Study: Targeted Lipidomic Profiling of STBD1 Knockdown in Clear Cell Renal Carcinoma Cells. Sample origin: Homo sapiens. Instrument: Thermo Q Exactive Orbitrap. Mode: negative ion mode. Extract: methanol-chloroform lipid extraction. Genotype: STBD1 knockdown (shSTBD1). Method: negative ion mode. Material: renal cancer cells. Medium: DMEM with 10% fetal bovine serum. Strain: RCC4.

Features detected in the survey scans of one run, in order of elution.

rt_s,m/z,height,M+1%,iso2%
1230,643.8516,1.1e5,-,-
1230,439.8889,1.1e5,-,-
1230,507.8761,9.7e4,-,-
1230,435.8946,9.2e4,-,-
1230,779.8253,9.1e4,-,-
1230,575.8637,8.8e4,-,-
1230,225.8970,8.8e4,-,-
1230,648.8546,8.5e4,-,-
1230,711.8386,7.9e4,-,-
1230,264.0304,6.3e4,-,-
1230,537.9016,6.1e4,-,-
1230,639.8570,5.9e4,-,-
1230,673.8740,5.8e4,-,-
1230,662.8320,5.6e4,-,-
1230,221.0245,5.4e4,-,-
1230,241.9463,5.4e4,-,-
1230,809.8492,5.1e4,-,-
1230,571.8696,5.1e4,-,-
1230,333.9385,4.7e4,-,-
1230,847.8136,4.6e4,-,-
1230,594.8434,4.5e4,-,-
1230,202.9393,4.0e4,-,-
1230,526.8555,3.7e4,-,-
1230,512.1666,3.7e4,-,-
1230,239.9029,3.1e4,-,-
1230,707.8439,3.0e4,-,-
1230,205.9879,2.8e4,-,-
1230,842.7882,2.5e4,-,-
1230,453.9410,2.3e4,-,-
1230,203.9407,2.1e4,-,-
1230,206.9422,1.8e4,-,-
1230,317.9658,1.6e4,-,-
1230,200.7333,1.6e4,-,-
1231,536.8847,1.7e5,-,-
1231,468.8970,1.3e5,-,-
1231,876.8233,1.3e5,38,-
1231,402.8853,1.1e5,-,-
1231,206.9724,1.1e5,-,-
1231,213.8250,1.1e5,-,-
1231,986.7938,1.0e5,-,-
1231,1012.7970,7.8e4,39,-
1231,1200.7856,7.7e4,-,-
1231,337.9061,7.4e4,-,-
1231,1054.7806,7.2e4,-,-
1231,1148.7722,7.1e4,-,-
1231,404.8820,6.7e4,-,-
1231,371.9012,6.1e4,-,-
1231,215.8244,6.0e4,-,-
1231,1122.7697,5.8e4,-,-
1231,1268.7734,5.8e4,-,-
1231,988.7930,5.4e4,-,-
1231,991.8099,5.2e4,-,-
1231,915.8016,4.9e4,-,-
1231,400.9093,4.8e4,-,-
1231,1216.7585,4.8e4,-,-
1231,248.9906,4.2e4,-,-
1231,685.8651,4.2e4,-,-
1231,824.8116,4.1e4,-,-
1231,266.7408,4.1e4,-,-
1231,332.9221,3.4e4,-,-
1231,1028.7759,3.3e4,-,-
1231,201.9405,3.2e4,-,-
1231,837.8160,3.0e4,-,-
1231,390.8704,2.6e4,-,-
1231,566.9018,2.4e4,-,-
1231,219.0872,2.2e4,-,-
1231,259.8144,2.0e4,-,-
1231,343.2494,1.6e4,-,-
1233,1064.8109,1.6e5,19,-
1233,808.8345,1.6e5,-,-
1233,1132.7989,1.4e5,-,-
1233,944.8104,9.6e4,35,-
1233,650.8690,8.8e4,21,-
1233,923.8212,8.2e4,-,-
1233,396.8914,7.0e4,-,-
1233,762.8487,6.9e4,-,-
1233,694.8622,6.8e4,-,-
1233,830.8364,6.4e4,-,-
1233,920.8072,6.0e4,-,-
1233,1080.7835,5.0e4,45,-
1233,889.8276,4.9e4,-,-
1233,741.8615,4.2e4,-,-
1233,872.8053,3.8e4,-,-
1233,800.8486,3.7e4,-,-
1233,430.9264,3.6e4,-,-
1233,970.8160,3.3e4,-,-
1233,498.9136,2.8e4,-,-
1233,688.8391,2.6e4,-,-
1233,1112.7355,2.5e4,-,-
1233,802.8183,2.1e4,-,-
1233,770.8642,1.8e4,-,-
1234,850.8198,1.5e5,-,-
1234,918.8066,1.2e5,-,-
1234,718.8561,1.1e5,38,-
1234,582.8816,1.0e5,-,-
1234,826.8553,1.0e5,-,-
1234,758.8669,9.2e4,-,-
1234,690.8793,7.3e4,-,-
1234,854.8310,7.3e4,79,61
1234,1030.8174,6.8e4,-,-
